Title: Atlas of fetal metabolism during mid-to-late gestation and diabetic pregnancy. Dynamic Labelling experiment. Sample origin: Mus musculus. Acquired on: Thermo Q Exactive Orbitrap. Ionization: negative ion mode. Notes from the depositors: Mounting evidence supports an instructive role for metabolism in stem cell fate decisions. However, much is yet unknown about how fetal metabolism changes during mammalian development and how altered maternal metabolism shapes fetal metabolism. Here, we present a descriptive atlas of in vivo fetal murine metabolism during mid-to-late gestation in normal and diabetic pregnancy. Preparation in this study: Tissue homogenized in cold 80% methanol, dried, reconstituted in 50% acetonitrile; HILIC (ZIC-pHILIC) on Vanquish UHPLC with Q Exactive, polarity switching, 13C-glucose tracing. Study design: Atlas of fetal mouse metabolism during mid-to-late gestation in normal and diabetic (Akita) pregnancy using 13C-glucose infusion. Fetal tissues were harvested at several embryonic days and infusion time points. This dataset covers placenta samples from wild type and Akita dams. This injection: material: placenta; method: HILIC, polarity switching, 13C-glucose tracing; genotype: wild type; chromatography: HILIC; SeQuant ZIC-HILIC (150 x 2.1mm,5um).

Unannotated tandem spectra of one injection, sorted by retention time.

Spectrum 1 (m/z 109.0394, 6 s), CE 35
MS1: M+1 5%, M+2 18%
(54.0697 65.87)
(57.4015 93.60)
(62.9913 84.23)
(85.4705 100.00)
(87.6367 91.46)
(100.9242 93.36)
(103.4044 86.96)
(106.5073 80.86)

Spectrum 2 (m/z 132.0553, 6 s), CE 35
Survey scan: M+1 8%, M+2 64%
(54.6071 3.75)
(64.3635 3.96)
(66.5053 4.43)
(68.9941 5.53)
(115.9192 100.00)
(124.4751 4.75)

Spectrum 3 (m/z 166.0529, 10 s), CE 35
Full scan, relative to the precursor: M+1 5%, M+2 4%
(79.9559 34.81)
(80.9638 2.83)
(166.0530 100.00)

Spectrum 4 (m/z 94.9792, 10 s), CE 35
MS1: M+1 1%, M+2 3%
(76.9686 100.00)
(94.9792 89.01)

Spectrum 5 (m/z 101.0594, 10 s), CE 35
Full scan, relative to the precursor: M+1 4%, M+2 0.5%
(56.9945 2.04)
(60.9916 2.73)
(101.0593 100.00)

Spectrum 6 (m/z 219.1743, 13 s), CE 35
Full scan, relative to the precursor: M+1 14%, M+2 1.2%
(58.0425 0.70)
(219.1745 100.00)

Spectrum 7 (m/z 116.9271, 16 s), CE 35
(50.9541 1.11)
(59.9951 1.31)
(73.0281 16.14)
(90.0088 1.88)
(99.0073 2.44)
(99.9243 18.92)
(116.9269 100.00)

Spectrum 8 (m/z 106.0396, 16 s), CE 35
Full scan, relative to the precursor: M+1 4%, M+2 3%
(64.0178 11.76)
(65.0131 13.05)
(106.0396 100.00)

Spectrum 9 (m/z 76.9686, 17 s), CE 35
(59.9658 0.58)
(76.9686 100.00)

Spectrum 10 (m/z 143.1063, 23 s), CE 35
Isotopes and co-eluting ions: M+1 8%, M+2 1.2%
(62.8935 2.68)
(70.0221 2.97)
(91.0939 2.96)
(99.0436 18.12)
(99.0807 3.78)
(100.9246 10.81)
(143.1063 100.00)

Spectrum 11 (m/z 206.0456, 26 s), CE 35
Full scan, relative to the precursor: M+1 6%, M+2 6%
(79.9559 6.57)
(166.0531 100.00)

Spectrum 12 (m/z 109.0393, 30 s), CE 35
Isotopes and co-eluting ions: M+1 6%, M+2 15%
(53.8430 86.91)
(70.9965 83.11)
(74.0022 100.00)
(77.4585 97.75)
(79.8945 93.12)

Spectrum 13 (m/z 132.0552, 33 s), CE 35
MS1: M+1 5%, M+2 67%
(51.4075 3.09)
(56.0154 3.53)
(62.2365 3.22)
(82.0711 3.92)
(84.3687 3.87)
(102.6094 3.75)
(115.9192 100.00)

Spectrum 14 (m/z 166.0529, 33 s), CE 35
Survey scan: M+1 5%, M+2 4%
(79.9559 36.23)
(80.9638 3.12)
(166.0530 100.00)

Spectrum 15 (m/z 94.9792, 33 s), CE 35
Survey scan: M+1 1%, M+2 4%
(76.9686 100.00)
(94.9792 88.77)

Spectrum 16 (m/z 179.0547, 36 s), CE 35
(60.1996 46.19)
(81.1453 51.90)
(82.8271 54.35)
(86.2665 49.58)
(100.7694 56.05)
(107.7522 56.98)
(122.0022 67.58)
(132.7209 57.32)
(179.0557 100.00)

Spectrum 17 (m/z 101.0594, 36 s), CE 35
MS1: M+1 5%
(56.9943 1.41)
(60.9916 1.28)
(101.0594 100.00)

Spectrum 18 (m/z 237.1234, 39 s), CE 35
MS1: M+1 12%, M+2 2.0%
(69.0130 1.14)
(74.1008 1.16)
(92.8591 1.27)
(96.0285 1.09)
(150.1258 1.43)
(193.1333 14.67)
(237.1236 100.00)

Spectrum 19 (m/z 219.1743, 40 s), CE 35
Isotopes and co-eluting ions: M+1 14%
(51.0472 0.69)
(58.9184 0.65)
(130.1033 0.77)
(152.0630 0.84)
(185.9949 0.81)
(200.8449 0.81)
(219.1744 100.00)

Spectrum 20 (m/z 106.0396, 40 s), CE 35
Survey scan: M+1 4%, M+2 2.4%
(64.0178 8.47)
(65.0132 12.72)
(65.0163 2.49)
(106.0396 100.00)

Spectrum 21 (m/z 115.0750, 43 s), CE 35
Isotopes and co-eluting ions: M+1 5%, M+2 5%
(50.0664 3.81)
(71.0125 30.62)
(71.0489 15.54)
(96.9172 5.57)
(97.0274 4.77)
(115.0749 100.00)

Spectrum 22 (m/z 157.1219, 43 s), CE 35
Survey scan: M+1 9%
(91.9986 2.33)
(110.0029 2.05)
(113.0593 11.04)
(113.0956 2.93)
(130.0395 2.64)
(134.9720 6.21)
(157.1220 100.00)

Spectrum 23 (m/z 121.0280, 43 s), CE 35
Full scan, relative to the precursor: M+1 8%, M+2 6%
(63.0702 5.37)
(79.9559 30.00)
(93.0333 44.12)
(94.9915 9.83)
(121.0281 100.00)

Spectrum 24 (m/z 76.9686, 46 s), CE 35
(59.9657 0.53)
(76.9686 100.00)

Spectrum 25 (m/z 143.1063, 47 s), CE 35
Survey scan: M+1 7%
(78.9986 3.46)
(99.0437 16.81)
(99.9441 2.59)
(100.9245 6.55)
(143.1063 100.00)

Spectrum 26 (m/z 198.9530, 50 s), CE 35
(113.0221 7.34)
(128.9959 20.61)
(141.9346 7.55)
(180.9422 20.67)
(198.9531 100.00)

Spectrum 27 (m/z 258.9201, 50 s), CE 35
(50.9670 8.70)
(86.8881 10.49)
(214.9133 64.55)
(240.9098 60.21)
(258.9200 100.00)

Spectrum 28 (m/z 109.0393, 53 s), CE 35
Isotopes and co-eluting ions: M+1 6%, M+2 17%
(65.0937 86.13)
(66.3469 85.25)
(76.2191 86.87)
(88.3111 99.90)
(101.7527 100.00)

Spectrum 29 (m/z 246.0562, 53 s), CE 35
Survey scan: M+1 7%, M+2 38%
(57.0452 6.07)
(79.9559 7.22)
(108.0517 8.08)
(137.8541 6.54)
(166.0529 94.87)
(196.0638 100.00)

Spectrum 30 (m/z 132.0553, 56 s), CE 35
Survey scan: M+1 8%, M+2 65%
(54.9387 4.33)
(68.9943 5.09)
(98.0188 5.48)
(106.0395 5.65)
(107.0098 4.42)
(115.9193 100.00)

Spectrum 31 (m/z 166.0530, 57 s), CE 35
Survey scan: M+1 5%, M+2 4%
(79.9559 34.84)
(80.9638 2.77)
(166.0530 100.00)

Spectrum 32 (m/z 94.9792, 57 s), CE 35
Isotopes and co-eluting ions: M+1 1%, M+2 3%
(76.9686 100.00)
(94.9792 85.45)

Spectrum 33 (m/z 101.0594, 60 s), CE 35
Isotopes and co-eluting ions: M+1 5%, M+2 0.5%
(56.9942 1.43)
(60.9919 1.25)
(101.0593 100.00)

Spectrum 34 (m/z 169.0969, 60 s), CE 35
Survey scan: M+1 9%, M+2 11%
(71.0124 5.67)
(125.0957 4.52)
(169.0970 100.00)

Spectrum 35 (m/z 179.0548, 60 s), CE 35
(68.0759 66.02)
(120.0637 82.76)
(161.0818 65.14)
(179.0556 100.00)

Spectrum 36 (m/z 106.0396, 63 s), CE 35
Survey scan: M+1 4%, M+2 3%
(64.0179 5.46)
(65.0131 13.26)
(106.0396 100.00)

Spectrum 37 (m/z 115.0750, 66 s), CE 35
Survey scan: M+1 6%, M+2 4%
(71.0126 27.47)
(71.0488 18.86)
(115.0750 100.00)

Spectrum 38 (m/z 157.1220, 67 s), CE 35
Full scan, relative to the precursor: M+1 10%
(65.0130 2.62)
(91.0889 1.98)
(113.0595 13.27)
(130.0396 2.91)
(134.9715 3.38)
(139.0754 2.29)
(157.1221 100.00)

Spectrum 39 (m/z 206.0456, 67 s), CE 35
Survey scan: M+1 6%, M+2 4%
(79.9560 7.37)
(166.0531 100.00)

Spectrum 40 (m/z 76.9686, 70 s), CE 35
(59.9659 0.57)
(76.9686 100.00)

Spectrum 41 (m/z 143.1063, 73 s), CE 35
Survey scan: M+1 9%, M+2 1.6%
(74.9990 2.90)
(99.0439 19.70)
(99.0492 3.08)
(100.9246 10.96)
(105.8770 3.12)
(131.0449 3.26)
(143.1063 100.00)

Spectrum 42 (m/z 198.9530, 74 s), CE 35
(89.9975 8.73)
(104.1351 8.66)
(111.0802 8.81)
(128.9954 19.64)
(155.0703 12.11)
(164.0225 7.12)
(180.9423 27.28)
(198.9531 100.00)

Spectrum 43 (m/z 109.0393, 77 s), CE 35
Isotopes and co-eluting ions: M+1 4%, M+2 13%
(51.4094 95.80)
(58.8618 89.45)
(78.6587 100.00)

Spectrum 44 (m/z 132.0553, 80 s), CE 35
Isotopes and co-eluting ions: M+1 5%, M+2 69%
(64.0031 4.59)
(68.9943 7.71)
(115.9193 100.00)
(120.1264 4.83)

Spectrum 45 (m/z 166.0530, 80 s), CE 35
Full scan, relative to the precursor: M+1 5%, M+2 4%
(79.9559 33.74)
(80.9638 2.71)
(166.0530 100.00)

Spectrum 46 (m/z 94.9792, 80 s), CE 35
(76.9686 100.00)
(94.9792 83.98)

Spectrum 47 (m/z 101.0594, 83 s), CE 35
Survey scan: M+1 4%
(56.9943 1.65)
(60.9916 1.11)
(101.0593 100.00)

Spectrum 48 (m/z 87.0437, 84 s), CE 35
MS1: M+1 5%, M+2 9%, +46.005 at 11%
(50.7121 4.99)
(51.6243 4.22)
(61.4282 4.71)
(64.0966 4.84)
(79.1861 4.99)
(80.6678 5.22)
(87.0437 100.00)

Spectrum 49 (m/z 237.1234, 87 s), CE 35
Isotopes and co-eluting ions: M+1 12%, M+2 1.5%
(69.4863 1.52)
(78.3187 1.24)
(104.7823 1.34)
(155.6342 1.52)
(164.3394 1.65)
(193.1336 14.69)
(237.1238 100.00)

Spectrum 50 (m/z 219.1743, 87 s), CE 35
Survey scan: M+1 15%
(68.0883 0.77)
(86.0285 0.73)
(219.1745 100.00)

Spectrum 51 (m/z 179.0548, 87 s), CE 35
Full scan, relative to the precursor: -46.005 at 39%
(78.0392 30.05)
(87.0073 48.29)
(119.0705 35.42)
(179.0553 100.00)

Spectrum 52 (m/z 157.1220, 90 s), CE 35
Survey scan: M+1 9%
(63.9915 1.96)
(95.0485 2.20)
(113.0594 15.78)
(113.0958 2.36)
(157.1221 100.00)

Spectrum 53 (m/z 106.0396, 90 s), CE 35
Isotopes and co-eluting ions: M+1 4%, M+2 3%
(53.9356 2.31)
(64.0179 8.53)
(65.0131 11.10)
(106.0396 100.00)

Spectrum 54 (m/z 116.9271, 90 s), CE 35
(53.0069 1.90)
(60.9915 3.06)
(73.0280 23.91)
(85.9687 2.14)
(99.0076 2.98)
(99.9243 20.83)
(116.9269 100.00)

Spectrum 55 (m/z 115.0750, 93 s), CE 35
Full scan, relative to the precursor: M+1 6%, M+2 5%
(64.0922 4.06)
(71.0125 32.32)
(71.0487 21.97)
(115.0749 100.00)

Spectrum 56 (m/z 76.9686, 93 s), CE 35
(59.9659 0.65)
(76.9686 100.00)

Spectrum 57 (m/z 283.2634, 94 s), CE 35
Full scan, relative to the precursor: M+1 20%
(109.9460 1.22)
(283.2633 100.00)

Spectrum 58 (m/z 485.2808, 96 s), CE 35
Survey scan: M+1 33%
(53.9185 1.00)
(53.9214 5.03)
(469.2523 0.75)
(485.2810 100.00)

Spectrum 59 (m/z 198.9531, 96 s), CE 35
(105.0186 10.65)
(128.9955 21.98)
(135.8500 10.58)
(139.0232 9.16)
(155.1055 9.95)
(174.0290 10.49)
(180.9426 27.10)
(198.9531 100.00)

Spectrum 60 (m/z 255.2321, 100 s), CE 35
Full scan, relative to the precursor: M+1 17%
(255.1770 0.70)
(255.2321 100.00)
(255.2859 0.51)
